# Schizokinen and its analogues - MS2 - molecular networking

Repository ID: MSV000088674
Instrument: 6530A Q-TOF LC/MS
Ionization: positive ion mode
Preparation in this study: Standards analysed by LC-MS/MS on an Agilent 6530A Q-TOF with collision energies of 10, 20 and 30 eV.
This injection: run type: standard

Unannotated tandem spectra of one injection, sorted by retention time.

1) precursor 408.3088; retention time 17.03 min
[94.024,100], [192.139,68], [266.161,31], [353.255,9]

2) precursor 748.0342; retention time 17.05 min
[71.087,100], [72.079,29], [89.055,85], [180.977,40],
[357.937,49], [521.947,49], [541.955,35], [561.984,18],
[655.970,72], [693.972,36]

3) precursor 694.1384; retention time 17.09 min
[202.010,10], [363.300,9], [409.096,4], [506.052,100],
[506.697,3], [507.045,11], [600.099,69], [659.416,3]

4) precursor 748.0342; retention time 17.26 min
[318.921,18], [339.932,15], [449.954,14], [517.720,8],
[521.959,41], [589.297,15], [616.017,33], [675.980,34],
[693.997,100], [748.036,27]

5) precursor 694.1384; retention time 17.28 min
[85.102,29], [155.800,5], [212.038,21], [291.997,6],
[341.199,5], [506.056,93], [507.062,27], [600.096,100],
[601.089,32], [694.135,85]

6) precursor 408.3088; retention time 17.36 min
[81.017,26], [94.024,100], [108.037,13], [178.116,19]

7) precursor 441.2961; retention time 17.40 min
[135.821,100]

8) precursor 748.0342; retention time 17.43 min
[449.941,34], [462.003,13], [552.010,16], [581.964,14],
[592.005,31], [675.981,15], [678.385,10], [693.985,100],
[695.799,18], [711.406,21]

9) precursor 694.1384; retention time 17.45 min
[58.087,2], [506.040,31], [600.107,100], [694.141,100]

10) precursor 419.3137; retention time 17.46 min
[71.087,100], [85.095,3], [143.069,3], [149.024,31],
[284.058,15], [309.021,7], [380.737,4]

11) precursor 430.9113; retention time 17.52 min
[64.980,100], [159.245,15], [247.945,5], [289.124,17]

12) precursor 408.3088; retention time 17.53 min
[69.045,5], [81.013,6], [94.024,100], [179.128,22],
[192.131,33], [266.170,65], [365.220,6]

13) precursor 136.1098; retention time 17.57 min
[136.062,20], [136.111,100]

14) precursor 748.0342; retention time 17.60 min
[227.917,6], [236.973,27], [379.270,19], [449.947,18],
[521.949,6], [581.965,10], [675.929,10], [693.984,100],
[706.000,22], [748.040,28]

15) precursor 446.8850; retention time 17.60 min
[71.085,44], [103.036,100], [176.992,11]

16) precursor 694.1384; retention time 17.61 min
[215.766,16], [232.091,5], [335.974,22], [381.163,3],
[395.992,4], [506.058,100], [600.103,96], [690.199,5]

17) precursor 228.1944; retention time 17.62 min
[57.030,55], [83.085,20], [95.085,100], [109.106,41]

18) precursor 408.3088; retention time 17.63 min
[81.017,41], [94.022,7], [133.084,100], [143.028,17],
[178.128,29]

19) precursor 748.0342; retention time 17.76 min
[236.960,10], [245.006,7], [337.934,6], [357.942,17],
[459.998,20], [551.999,7], [561.952,16], [563.962,16],
[675.953,10], [693.980,100]

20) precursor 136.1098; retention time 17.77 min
[67.054,15], [107.071,1], [136.110,100]

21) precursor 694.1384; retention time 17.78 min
[263.245,16], [412.023,18], [412.452,3], [506.053,77],
[600.098,100], [694.137,53]

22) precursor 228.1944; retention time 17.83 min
[69.068,40], [86.061,100], [109.102,62], [175.144,25]

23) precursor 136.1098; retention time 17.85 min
[135.100,13], [135.156,2], [136.062,73], [136.108,100]

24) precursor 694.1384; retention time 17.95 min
[114.036,2], [246.079,3], [367.019,11], [423.172,33],
[506.051,40], [507.824,2], [524.058,22], [600.094,100],
[684.801,2], [694.135,70]

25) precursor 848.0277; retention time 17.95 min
[247.933,70], [584.007,5], [660.949,21], [678.952,5],
[716.101,11], [807.989,100], [808.704,6], [824.992,3]

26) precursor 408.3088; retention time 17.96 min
[81.020,100], [96.919,30], [176.954,3], [351.223,24]

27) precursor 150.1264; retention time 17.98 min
[132.100,10], [135.108,27], [150.126,100]

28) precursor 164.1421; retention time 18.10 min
[131.064,3], [164.143,100]

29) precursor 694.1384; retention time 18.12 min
[410.005,2], [412.003,2], [506.059,94], [507.048,7],
[509.272,3], [524.075,21], [600.086,57], [601.547,15],
[616.893,2], [694.145,100]

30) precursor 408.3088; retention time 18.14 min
[57.071,53], [81.019,92], [89.060,100], [107.064,14],
[150.086,38], [250.882,6], [376.121,4]

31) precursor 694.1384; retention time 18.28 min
[147.012,9], [210.018,9], [354.761,2], [421.364,3],
[506.060,22], [507.063,5], [524.069,2], [600.099,100],
[618.116,8], [694.135,58]

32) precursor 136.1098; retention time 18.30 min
[55.051,1], [119.035,18], [121.086,17], [121.153,2],
[136.110,100]

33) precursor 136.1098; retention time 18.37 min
[120.085,1], [136.114,100]

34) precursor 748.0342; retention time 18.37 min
[155.977,22], [187.943,52], [320.914,10], [328.964,6],
[469.957,17], [563.982,24], [675.978,36], [693.981,100],
[730.403,6], [748.032,68]

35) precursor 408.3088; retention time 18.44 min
[81.018,20], [89.065,100], [94.024,83], [95.032,59],
[137.079,35], [206.150,16], [274.231,4]

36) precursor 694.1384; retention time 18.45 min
[213.045,7], [287.089,2], [506.066,100], [507.055,18],
[600.097,93], [601.102,2], [618.102,17], [694.148,49]

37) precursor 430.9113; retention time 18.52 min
[64.974,18], [158.963,100], [176.280,4], [232.100,14]

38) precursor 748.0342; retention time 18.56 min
[168.979,21], [318.927,13], [331.011,8], [490.308,22],
[563.966,54], [568.961,5], [631.483,21], [675.954,5],
[693.991,100], [699.373,14]

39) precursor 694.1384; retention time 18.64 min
[413.024,6], [430.015,19], [506.056,63], [524.069,18],
[600.096,100]

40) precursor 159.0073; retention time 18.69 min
[64.976,100], [100.073,77]

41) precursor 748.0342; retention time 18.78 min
[125.132,22], [220.746,7], [227.927,21], [348.964,50],
[368.969,17], [561.943,8], [564.019,63], [675.983,37],
[693.994,100], [703.469,26]

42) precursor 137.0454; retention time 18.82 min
[136.064,3], [137.046,100], [137.110,74]

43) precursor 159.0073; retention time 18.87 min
[64.979,100], [71.044,32]

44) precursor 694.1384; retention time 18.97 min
[99.082,17], [99.132,3], [411.990,20], [506.053,100],
[600.092,49], [694.144,64]

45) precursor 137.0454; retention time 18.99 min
[56.627,1], [137.045,100]

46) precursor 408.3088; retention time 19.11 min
[81.020,33], [85.098,20], [136.075,100], [143.026,5]

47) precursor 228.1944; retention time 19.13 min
[55.050,7], [69.070,26], [111.078,100], [111.142,4]

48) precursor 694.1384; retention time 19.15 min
[118.033,4], [293.017,10], [430.023,10], [430.074,3],
[506.053,71], [548.900,3], [600.112,100], [601.083,18],
[694.140,56]

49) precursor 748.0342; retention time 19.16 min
[230.923,18], [275.980,21], [368.964,16], [521.947,22],
[523.958,10], [579.320,10], [675.956,20], [693.992,100],
[730.421,7], [748.028,10]

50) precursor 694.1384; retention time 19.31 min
[163.210,18], [281.249,8], [430.029,54], [430.172,3],
[506.065,100], [600.088,78], [694.143,95]

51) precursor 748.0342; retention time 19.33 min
[155.003,61], [319.935,18], [320.048,7], [574.994,19],
[581.965,21], [676.002,51], [693.986,100], [694.146,4],
[748.036,87]

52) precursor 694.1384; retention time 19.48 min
[362.395,3], [412.995,5], [506.051,77], [506.184,5],
[558.240,7], [581.395,2], [600.091,70], [601.094,24],
[694.142,100]

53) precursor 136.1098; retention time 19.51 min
[121.084,10], [136.110,100]

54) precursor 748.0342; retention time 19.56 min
[60.041,31], [76.051,4], [236.958,23], [274.971,21],
[348.940,16], [501.952,9], [514.272,10], [561.941,6],
[675.974,11], [693.984,100]

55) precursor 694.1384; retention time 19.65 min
[124.034,3], [353.987,19], [411.993,14], [506.043,75],
[524.046,11], [590.425,15], [600.095,98], [601.087,5],
[694.147,100]

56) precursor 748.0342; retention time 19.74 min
[212.916,9], [212.948,4], [235.969,17], [322.917,7],
[348.977,37], [563.980,17], [581.958,9], [655.970,26],
[676.007,6], [693.989,100]

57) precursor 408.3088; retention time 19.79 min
[71.088,5], [81.016,100], [94.027,47], [108.039,16],
[150.086,22]

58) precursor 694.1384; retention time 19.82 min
[283.016,4], [488.030,3], [506.055,100], [506.150,33],
[600.092,67], [601.087,17], [694.139,69]

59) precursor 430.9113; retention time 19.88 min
[64.974,100], [158.962,69], [159.474,27], [277.554,5]

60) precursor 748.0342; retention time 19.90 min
[68.970,39], [431.936,5], [469.959,49], [479.987,54],
[581.985,28], [616.001,15], [675.987,45], [681.894,7],
[693.982,100], [748.042,77]

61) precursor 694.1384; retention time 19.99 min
[214.054,3], [350.057,6], [412.012,30], [430.027,8],
[430.097,2], [489.022,20], [506.046,58], [600.084,55],
[600.217,10], [694.144,100]

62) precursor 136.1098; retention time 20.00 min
[55.053,12], [84.386,2], [136.111,100]

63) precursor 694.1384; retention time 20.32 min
[107.970,10], [261.238,13], [278.009,2], [412.019,72],
[430.017,5], [506.063,72], [600.086,37], [601.092,16],
[694.133,100]

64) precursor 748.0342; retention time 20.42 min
[55.054,8], [90.059,6], [228.895,5], [229.043,5],
[501.006,10], [542.131,8], [543.953,10], [675.964,17],
[693.992,100], [748.025,18]

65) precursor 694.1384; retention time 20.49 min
[275.988,6], [276.020,4], [412.005,4], [506.050,52],
[563.020,2], [600.080,64], [694.136,100]

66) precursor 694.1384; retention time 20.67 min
[227.861,10], [293.998,3], [367.029,4], [412.016,16],
[506.049,43], [597.192,4], [600.091,100], [600.224,11],
[601.090,9], [694.140,48]

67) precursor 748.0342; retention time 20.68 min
[173.995,21], [245.929,11], [357.937,11], [409.935,10],
[552.011,10], [561.963,13], [655.958,13], [675.981,23],
[693.991,100], [729.437,10]

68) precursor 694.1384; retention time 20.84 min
[317.979,26], [368.040,18], [368.129,3], [506.061,76],
[521.298,23], [600.106,100], [600.890,2], [694.137,73]

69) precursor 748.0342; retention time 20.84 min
[89.058,80], [175.988,71], [176.055,10], [236.961,39],
[299.923,54], [429.952,13], [616.005,15], [675.995,13],
[693.986,100], [748.028,95]

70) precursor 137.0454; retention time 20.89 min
[82.042,5], [94.071,42], [96.079,39], [110.100,32],
[120.079,21], [120.120,3], [137.043,100]

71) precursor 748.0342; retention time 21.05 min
[138.028,23], [175.983,59], [319.918,18], [439.988,10],
[543.955,24], [592.013,73], [675.987,71], [693.976,100]

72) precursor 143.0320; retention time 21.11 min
[112.976,23], [143.035,100]

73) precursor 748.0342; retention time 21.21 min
[73.013,39], [246.913,6], [328.010,14], [391.981,7],
[419.995,18], [543.969,5], [675.959,24], [690.153,14],
[693.989,34], [748.031,100]

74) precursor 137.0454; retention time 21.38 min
[56.049,23], [137.046,100]

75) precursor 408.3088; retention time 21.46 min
[81.020,100], [95.037,15], [129.947,4], [134.989,4],
[150.080,13], [206.140,26], [250.174,38]

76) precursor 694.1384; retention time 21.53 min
[214.037,22], [413.001,18], [506.047,100], [524.083,4],
[600.104,99], [600.696,2], [600.880,3], [694.128,31]

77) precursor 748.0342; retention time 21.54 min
[121.096,62], [449.934,19], [469.956,28], [480.047,33],
[523.944,10], [592.017,18], [676.002,11], [693.992,100],
[694.968,21], [748.042,23]

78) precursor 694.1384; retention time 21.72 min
[293.999,25], [430.013,6], [506.059,100], [600.088,82],
[601.101,6], [694.134,82]

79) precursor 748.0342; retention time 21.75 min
[81.072,4], [287.978,18], [301.351,3], [469.967,10],
[523.972,8], [655.945,10], [675.970,38], [676.082,23],
[693.992,100], [748.023,53]

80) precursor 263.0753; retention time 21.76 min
[143.033,100], [208.070,15], [263.072,28]

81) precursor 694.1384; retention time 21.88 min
[186.042,9], [333.074,6], [488.052,27], [506.054,90],
[506.446,4], [507.503,3], [600.097,100], [694.133,69]

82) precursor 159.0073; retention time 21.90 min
[64.972,100], [75.641,8]

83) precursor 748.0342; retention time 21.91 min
[248.908,27], [444.990,100], [561.951,61], [675.959,100],
[676.864,5], [693.993,98], [716.407,13]

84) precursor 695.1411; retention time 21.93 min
[336.963,31], [506.555,7], [507.080,91], [600.081,54],
[601.112,100]

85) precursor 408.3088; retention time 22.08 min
[81.018,100], [178.115,55], [250.168,48], [250.271,5],
[266.165,34]

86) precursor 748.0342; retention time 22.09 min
[65.018,7], [126.011,11], [337.939,13], [431.950,8],
[543.950,11], [579.983,6], [655.964,7], [675.994,8],
[693.985,100], [748.024,19]

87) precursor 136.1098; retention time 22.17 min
[94.033,14], [94.100,1], [121.096,1], [136.112,100]

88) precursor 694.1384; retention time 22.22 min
[412.026,12], [430.003,15], [430.073,4], [489.020,17],
[506.041,51], [524.063,21], [600.094,94], [600.644,10],
[601.096,13], [694.135,100]

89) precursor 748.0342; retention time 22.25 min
[317.971,48], [429.971,35], [543.945,13], [561.982,10],
[675.976,14], [693.984,100], [713.502,7], [713.555,5],
[748.025,66]

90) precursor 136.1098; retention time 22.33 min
[121.089,30], [136.113,100]

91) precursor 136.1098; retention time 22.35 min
[67.054,11], [119.036,13], [120.078,12], [136.112,100]

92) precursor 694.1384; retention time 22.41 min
[89.058,4], [274.033,39], [275.996,16], [412.010,15],
[506.051,100], [507.045,9], [600.113,33], [694.143,74]

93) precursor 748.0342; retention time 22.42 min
[212.910,6], [292.916,10], [372.923,45], [441.992,36],
[449.924,14], [543.937,57], [675.972,72], [693.994,100],
[700.416,48], [748.032,70]

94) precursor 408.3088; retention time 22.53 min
[81.040,100], [81.101,8], [95.029,51], [143.029,14],
[164.097,10], [178.115,31], [370.171,5]

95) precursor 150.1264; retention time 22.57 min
[108.042,2], [132.102,11], [135.105,16], [150.126,100]

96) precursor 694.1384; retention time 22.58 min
[95.078,5], [267.162,28], [275.003,5], [289.086,8],
[412.008,11], [488.056,24], [506.052,100], [507.030,5],
[600.097,89], [601.092,12]

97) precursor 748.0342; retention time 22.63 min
[95.004,28], [109.023,25], [246.911,13], [297.920,13],
[561.963,17], [583.964,18], [655.984,28], [693.993,100],
[730.428,8], [748.034,27]

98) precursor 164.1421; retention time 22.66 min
[79.056,13], [148.916,2], [164.143,100]

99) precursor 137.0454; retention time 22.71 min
[79.052,18], [119.030,27], [137.044,100]

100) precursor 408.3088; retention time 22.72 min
[165.115,100], [248.158,20], [250.181,52], [251.174,5],
[266.170,26]
